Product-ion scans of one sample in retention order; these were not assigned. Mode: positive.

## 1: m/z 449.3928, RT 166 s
- VERY STRONG [60-100%]: 449.390
- STRONG [25-60%]: 59.063
- MEDIUM [5-25%]: 396.352	414.353	413.326	322.309	340.279
- WEAK [0-5%]: 431.355	57.037

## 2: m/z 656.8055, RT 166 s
- VERY STRONG [60-100%]: 639.308
- STRONG [25-60%]: 583.243
- MEDIUM [5-25%]: 637.305	640.311	582.246	527.183	581.240
- WEAK [0-5%]: 656.800	584.252	526.181	525.178	654.331	638.303	337.022

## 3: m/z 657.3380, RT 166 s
- VERY STRONG [60-100%]: 640.312
- STRONG [25-60%]: 584.247
- MEDIUM [5-25%]: 657.335	583.244	637.304	638.305	528.187	639.313
- WEAK [0-5%]: 582.242	527.183	581.238

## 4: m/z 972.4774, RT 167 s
- VERY STRONG [60-100%]: 637.301
- STRONG [25-60%]: 654.328
- MEDIUM [5-25%]: 972.477	581.240
- WEAK [0-5%]: 525.177

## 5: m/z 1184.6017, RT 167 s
- VERY STRONG [60-100%]: 531.268
- STRONG [25-60%]: 1184.599
- MEDIUM [5-25%]: 637.301	548.297	397.203
- WEAK [0-5%]: 854.304	853.309	654.333	119.086	307.118

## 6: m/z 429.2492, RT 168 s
- VERY STRONG [60-100%]: 295.194	429.251
- MEDIUM [5-25%]: 313.205	369.230

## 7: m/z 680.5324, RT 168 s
- VERY STRONG [60-100%]: 332.287	515.396	314.276	333.290	350.259	331.284
- STRONG [25-60%]: 313.274	349.314	315.279	348.311	350.315
- MEDIUM [5-25%]: 239.238	240.239	607.402
- WEAK [0-5%]: 663.443	241.251	295.195	184.071	231.142	257.244	258.254	387.235

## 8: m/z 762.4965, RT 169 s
- VERY STRONG [60-100%]: 762.497	432.225
- MEDIUM [5-25%]: 295.195	369.232	699.500
- WEAK [0-5%]: 700.509	313.204	450.233	625.465	607.446	626.455	430.261

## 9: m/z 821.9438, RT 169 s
- VERY STRONG [60-100%]: 659.282	637.302
- MEDIUM [5-25%]: 581.237	656.807	654.321	490.168	762.490
- WEAK [0-5%]: 677.282	821.941	763.615	654.339

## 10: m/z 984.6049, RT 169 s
- VERY STRONG [60-100%]: 637.302
- STRONG [25-60%]: 654.328
- MEDIUM [5-25%]: 581.240
- WEAK [0-5%]: 984.611

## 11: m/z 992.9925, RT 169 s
- VERY STRONG [60-100%]: 637.302
- STRONG [25-60%]: 581.235	660.293	662.291	661.307	661.283
- MEDIUM [5-25%]: 695.349	654.317
- WEAK [0-5%]: 354.268	353.267

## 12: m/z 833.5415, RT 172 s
- VERY STRONG [60-100%]: 195.035	668.406
- STRONG [25-60%]: 563.262	196.038	184.074	773.427	489.231	503.315	503.423
- MEDIUM [5-25%]: 503.235	815.614	503.266	503.344	502.275	489.213	760.516	817.363	743.332	668.917	356.067
- WEAK [0-5%]: 116.976	116.967

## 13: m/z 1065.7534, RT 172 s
- VERY STRONG [60-100%]: 735.479
- MEDIUM [5-25%]: 699.504	1065.764	735.261	607.466
- WEAK [0-5%]: 405.206	387.237	1003.690	625.459	753.278	369.223	733.130	625.483

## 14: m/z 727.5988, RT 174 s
- VERY STRONG [60-100%]: 727.590
- STRONG [25-60%]: 195.036
- MEDIUM [5-25%]: 533.288	253.090	59.063	397.252	371.057	196.038
- WEAK [0-5%]: 397.274	116.973	533.363	295.074	397.167	563.278	59.073	159.118	184.073	397.239	196.048	184.080	710.476	669.326

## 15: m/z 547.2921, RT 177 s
- VERY STRONG [60-100%]: 217.017
- STRONG [25-60%]: 488.283	353.263	427.004
- MEDIUM [5-25%]: 487.012	427.027	445.015	487.033	487.050
- WEAK [0-5%]: 128.952	295.190	232.980	493.438

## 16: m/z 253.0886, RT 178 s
- VERY STRONG [60-100%]: 195.036
- STRONG [25-60%]: 116.968	59.063
- MEDIUM [5-25%]: 253.090
- WEAK [0-5%]: 134.979	114.952	152.989

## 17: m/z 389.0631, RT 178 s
- VERY STRONG [60-100%]: 195.035
- STRONG [25-60%]: 116.968
- MEDIUM [5-25%]: 371.053
- WEAK [0-5%]: 134.978	389.064	152.989	329.013

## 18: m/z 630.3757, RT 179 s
- VERY STRONG [60-100%]: 630.378
- STRONG [25-60%]: 531.273
- MEDIUM [5-25%]: 100.113	119.087	397.201	263.122
- WEAK [0-5%]: 133.063	553.165	411.184	490.961	411.161	531.242

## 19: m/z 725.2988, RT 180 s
- VERY STRONG [60-100%]: 195.037
- STRONG [25-60%]: 725.303
- MEDIUM [5-25%]: 603.052	621.034	321.203	427.005	621.064	116.969
- WEAK [0-5%]: 665.203	581.236

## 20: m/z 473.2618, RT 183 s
- VERY STRONG [60-100%]: 473.258
- STRONG [25-60%]: 279.096	195.034
- MEDIUM [5-25%]: 59.062	390.974	413.270	295.193	116.968	237.085	214.950	390.995
- WEAK [0-5%]: 304.859	59.998

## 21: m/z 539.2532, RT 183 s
- VERY STRONG [60-100%]: 539.253
- STRONG [25-60%]: 159.081	184.074	477.259
- MEDIUM [5-25%]: 175.020	522.405	231.083	479.260	107.047	104.105	403.216	253.123
- WEAK [0-5%]: 503.415	185.078	483.193	391.013	57.071

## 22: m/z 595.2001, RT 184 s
- VERY STRONG [60-100%]: 595.199
- STRONG [25-60%]: 560.477	59.063
- MEDIUM [5-25%]: 401.195	542.473	458.030	578.494	505.203	488.047	559.466
- WEAK [0-5%]: 441.173	238.998	535.200	533.171	449.250	577.471	533.222	533.248

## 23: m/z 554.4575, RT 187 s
- VERY STRONG [60-100%]: 371.100	355.069
- STRONG [25-60%]: 554.458	223.062
- MEDIUM [5-25%]: 281.051	266.998	537.435	207.033	297.082	537.144
- WEAK [0-5%]: 519.141	341.014	420.181	445.116	285.007	73.048	225.043	419.180	494.211

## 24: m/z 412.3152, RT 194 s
- VERY STRONG [60-100%]: 217.017	218.020
- STRONG [25-60%]: 275.259	412.318	352.312
- MEDIUM [5-25%]: 232.980	107.074	394.369	293.002	330.242	149.023	100.111	150.025	351.314	395.293	395.312
- WEAK [0-5%]: 352.045	377.303	89.063	323.237	251.006	395.244

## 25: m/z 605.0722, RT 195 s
- VERY STRONG [60-100%]: 217.016	411.048
- MEDIUM [5-25%]: 605.068
- WEAK [0-5%]: 547.302	587.073	59.066

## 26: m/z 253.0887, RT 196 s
- VERY STRONG [60-100%]: 195.036	116.968
- STRONG [25-60%]: 59.063
- MEDIUM [5-25%]: 253.090	134.978
- WEAK [0-5%]: 88.938	114.952	152.988

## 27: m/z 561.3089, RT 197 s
- VERY STRONG [60-100%]: 217.017
- MEDIUM [5-25%]: 561.303	367.281	501.265
- WEAK [0-5%]: 481.201

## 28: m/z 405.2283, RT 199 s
- VERY STRONG [60-100%]: 405.229
- MEDIUM [5-25%]: 323.230	314.271	345.210	195.033
- WEAK [0-5%]: 59.065	388.309	123.116	341.228	60.063	211.148	75.051

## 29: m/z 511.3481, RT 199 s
- VERY STRONG [60-100%]: 511.353
- MEDIUM [5-25%]: 59.064	493.355
- WEAK [0-5%]: 390.971	217.018	184.080	59.091	104.112

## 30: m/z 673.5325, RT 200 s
- VERY STRONG [60-100%]: 329.242
- STRONG [25-60%]: 673.526
- MEDIUM [5-25%]: 367.283	613.502	389.260
- WEAK [0-5%]: 631.520

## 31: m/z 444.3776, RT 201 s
- VERY STRONG [60-100%]: 444.378	59.063
- STRONG [25-60%]: 324.229
- MEDIUM [5-25%]: 323.225	310.214	342.238	384.249
- WEAK [0-5%]: 309.210	100.113	328.223	341.232

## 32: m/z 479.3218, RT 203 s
- VERY STRONG [60-100%]: 479.324
- STRONG [25-60%]: 59.063	461.380
- MEDIUM [5-25%]: 195.038	443.369	309.213	383.252	415.385
- WEAK [0-5%]: 419.227	314.984	327.225	443.252	100.116	461.415	112.078	443.328	176.075	419.060	323.222	323.235	397.237	193.075

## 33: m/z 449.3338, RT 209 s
- VERY STRONG [60-100%]: 59.062
- STRONG [25-60%]: 414.321	449.335	432.342
- MEDIUM [5-25%]: 195.037
- WEAK [0-5%]: 320.022

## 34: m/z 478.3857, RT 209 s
- VERY STRONG [60-100%]: 478.388
- STRONG [25-60%]: 460.377
- MEDIUM [5-25%]: 442.372	195.035	164.073
- WEAK [0-5%]: 140.071	443.346	176.068	414.376	112.080	136.076	419.347	414.390	141.128	424.345

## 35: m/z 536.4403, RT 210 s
- VERY STRONG [60-100%]: 478.387	536.436
- STRONG [25-60%]: 460.377
- MEDIUM [5-25%]: 59.062	442.370	414.377
- WEAK [0-5%]: 439.352	281.063	281.045	299.052	459.340	442.385

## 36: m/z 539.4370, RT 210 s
- VERY STRONG [60-100%]: 539.437
- STRONG [25-60%]: 59.062
- MEDIUM [5-25%]: 195.037
- WEAK [0-5%]: 224.061	208.029	454.184	419.183	329.241	153.069

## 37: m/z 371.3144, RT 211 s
- VERY STRONG [60-100%]: 195.036
- STRONG [25-60%]: 59.062	116.968	328.999
- MEDIUM [5-25%]: 268.260	371.313	232.991	268.948
- WEAK [0-5%]: 147.068	309.285

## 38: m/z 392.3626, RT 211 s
- VERY STRONG [60-100%]: 149.025	150.027	59.063
- MEDIUM [5-25%]: 167.033	71.088	280.150	262.153
- WEAK [0-5%]: 256.257	195.039	168.049	113.137

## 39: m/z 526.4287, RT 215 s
- VERY STRONG [60-100%]: 526.422
- MEDIUM [5-25%]: 327.198	509.400
- WEAK [0-5%]: 133.088	177.110	89.063	326.948	463.294	381.282	327.219	491.322	473.253	453.221	195.040	221.141	332.290	509.332	123.119	491.345	466.292	445.367	227.200

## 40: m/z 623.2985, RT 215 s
- VERY STRONG [60-100%]: 623.296
- MEDIUM [5-25%]: 59.063	371.058	561.271
- WEAK [0-5%]: 563.232	429.094	429.225	565.064	195.036	563.331	517.222	621.308	232.990	371.025	565.107	563.005	563.303	561.208	262.990	116.974	563.286	527.317

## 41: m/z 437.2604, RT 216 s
- VERY STRONG [60-100%]: 437.257	59.063	419.354
- STRONG [25-60%]: 256.961
- MEDIUM [5-25%]: 389.245	322.903	125.060	419.245	153.053	149.019	401.334
- WEAK [0-5%]: 274.963	195.028	153.068	195.038

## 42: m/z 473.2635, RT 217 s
- VERY STRONG [60-100%]: 195.036	279.094
- STRONG [25-60%]: 237.081
- MEDIUM [5-25%]: 59.064	323.240	342.312	390.958	116.968	413.234	394.973	390.975
- WEAK [0-5%]: 339.198	295.189	330.915	279.123	205.989	195.057

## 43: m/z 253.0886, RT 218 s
- VERY STRONG [60-100%]: 195.036	116.968
- STRONG [25-60%]: 59.063
- MEDIUM [5-25%]: 253.090
- WEAK [0-5%]: 134.980	88.936	114.953	152.989

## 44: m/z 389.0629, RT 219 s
- VERY STRONG [60-100%]: 195.036
- STRONG [25-60%]: 116.968
- MEDIUM [5-25%]: 371.053	389.064
- WEAK [0-5%]: 134.979	152.988	329.005

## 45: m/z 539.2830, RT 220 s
- VERY STRONG [60-100%]: 479.262
- STRONG [25-60%]: 405.229
- MEDIUM [5-25%]: 539.286
- WEAK [0-5%]: 212.998	195.039	423.247	119.084

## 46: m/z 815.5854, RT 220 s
- VERY STRONG [60-100%]: 815.584	457.283
- STRONG [25-60%]: 755.568
- MEDIUM [5-25%]: 323.226	681.535	663.515	397.262
- WEAK [0-5%]: 341.235	415.273	475.298

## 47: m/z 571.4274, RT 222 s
- VERY STRONG [60-100%]: 571.426
- STRONG [25-60%]: 562.910
- MEDIUM [5-25%]: 133.085	89.060	554.438	243.155	372.235
- WEAK [0-5%]: 124.084	117.089	119.088

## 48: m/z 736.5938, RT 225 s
- VERY STRONG [60-100%]: 378.289	557.441
- STRONG [25-60%]: 360.318	342.307	361.319	359.314	377.342	341.303
- MEDIUM [5-25%]: 343.310	376.341	378.348	736.595	268.272	267.266
- WEAK [0-5%]: 245.159	415.271	323.225	557.940	269.275	378.791

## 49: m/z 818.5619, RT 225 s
- VERY STRONG [60-100%]: 818.562	460.256
- MEDIUM [5-25%]: 323.225	397.261	755.566
- WEAK [0-5%]: 341.235	478.266	681.527	756.570	415.273	663.521

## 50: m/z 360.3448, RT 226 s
- VERY STRONG [60-100%]: 342.309
- MEDIUM [5-25%]: 268.272	286.283
- WEAK [0-5%]: 57.074	267.269	71.089	95.087	85.103

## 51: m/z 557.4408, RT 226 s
- VERY STRONG [60-100%]: 378.289	557.441
- MEDIUM [5-25%]: 323.225	415.271	245.159
- WEAK [0-5%]: 341.237	223.049	341.300	131.002	377.087	555.670

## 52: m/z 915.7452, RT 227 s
- VERY STRONG [60-100%]: 557.441
- STRONG [25-60%]: 378.289
- MEDIUM [5-25%]: 736.594
- WEAK [0-5%]: 557.943	855.490

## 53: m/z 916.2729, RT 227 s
- VERY STRONG [60-100%]: 557.942	557.440
- STRONG [25-60%]: 378.289	378.790	737.095
- MEDIUM [5-25%]: 736.595

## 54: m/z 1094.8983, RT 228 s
- VERY STRONG [60-100%]: 557.440
- STRONG [25-60%]: 736.593	378.290
- MEDIUM [5-25%]: 915.743
- WEAK [0-5%]: 360.317	377.347	376.343	342.310

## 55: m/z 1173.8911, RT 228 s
- VERY STRONG [60-100%]: 815.585
- STRONG [25-60%]: 457.280
- MEDIUM [5-25%]: 755.564
- WEAK [0-5%]: 663.520	1173.901

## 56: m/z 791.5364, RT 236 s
- VERY STRONG [60-100%]: 791.545
- MEDIUM [5-25%]: 755.564	663.518	681.527	323.225	433.238	415.272	397.265	184.073
- WEAK [0-5%]: 433.030	489.316	718.479	773.484	341.237	238.999	397.249	401.195	195.036	403.183	731.445	607.505	433.360

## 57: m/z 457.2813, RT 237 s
- VERY STRONG [60-100%]: 323.225	457.283
- MEDIUM [5-25%]: 341.237	397.260
- WEAK [0-5%]: 439.266	314.987	293.014	232.978	396.984

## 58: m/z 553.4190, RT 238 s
- VERY STRONG [60-100%]: 553.416
- MEDIUM [5-25%]: 59.063	195.035
- WEAK [0-5%]: 116.967	323.229	323.215	217.015	184.076	381.299	218.020	551.604	551.638	551.707	493.030

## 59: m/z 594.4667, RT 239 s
- VERY STRONG [60-100%]: 594.470
- STRONG [25-60%]: 559.466	279.228
- MEDIUM [5-25%]: 100.112	577.481	279.245	261.224	381.291
- WEAK [0-5%]: 577.338	195.042	487.038	487.057	259.061	431.367	137.127	541.464	135.113	236.046	523.452	121.099	184.064	577.471

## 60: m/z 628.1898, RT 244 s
- VERY STRONG [60-100%]: 371.101	355.069
- STRONG [25-60%]: 628.191	223.063	445.118
- MEDIUM [5-25%]: 281.048	341.016	429.090	267.000	593.156	297.083	207.033	611.294	474.215	369.912
- WEAK [0-5%]: 285.010	241.079	611.158	73.048	415.262	265.113	504.219

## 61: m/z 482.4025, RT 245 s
- VERY STRONG [60-100%]: 482.399	283.176
- STRONG [25-60%]: 323.227
- MEDIUM [5-25%]: 133.085	441.341	465.366	447.356	177.112	89.061	423.280	447.390	438.262	408.200
- WEAK [0-5%]: 465.397	249.181	361.958	341.302	123.939	429.357	397.277	59.063

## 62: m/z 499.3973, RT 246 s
- VERY STRONG [60-100%]: 499.401
- MEDIUM [5-25%]: 59.064	463.275	482.383	60.067	441.332	195.032	381.296	372.976
- WEAK [0-5%]: 371.055	324.239	323.231	345.926	317.913	440.345	373.975

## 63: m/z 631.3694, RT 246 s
- VERY STRONG [60-100%]: 631.368
- STRONG [25-60%]: 356.071
- MEDIUM [5-25%]: 374.094	59.065	358.073	223.061	371.098	195.036	373.108	282.056	447.123	224.060	357.071	599.440	437.113	614.161
- WEAK [0-5%]: 446.109	391.119	372.107	299.077	253.093	207.035

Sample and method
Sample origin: Homo sapiens
Study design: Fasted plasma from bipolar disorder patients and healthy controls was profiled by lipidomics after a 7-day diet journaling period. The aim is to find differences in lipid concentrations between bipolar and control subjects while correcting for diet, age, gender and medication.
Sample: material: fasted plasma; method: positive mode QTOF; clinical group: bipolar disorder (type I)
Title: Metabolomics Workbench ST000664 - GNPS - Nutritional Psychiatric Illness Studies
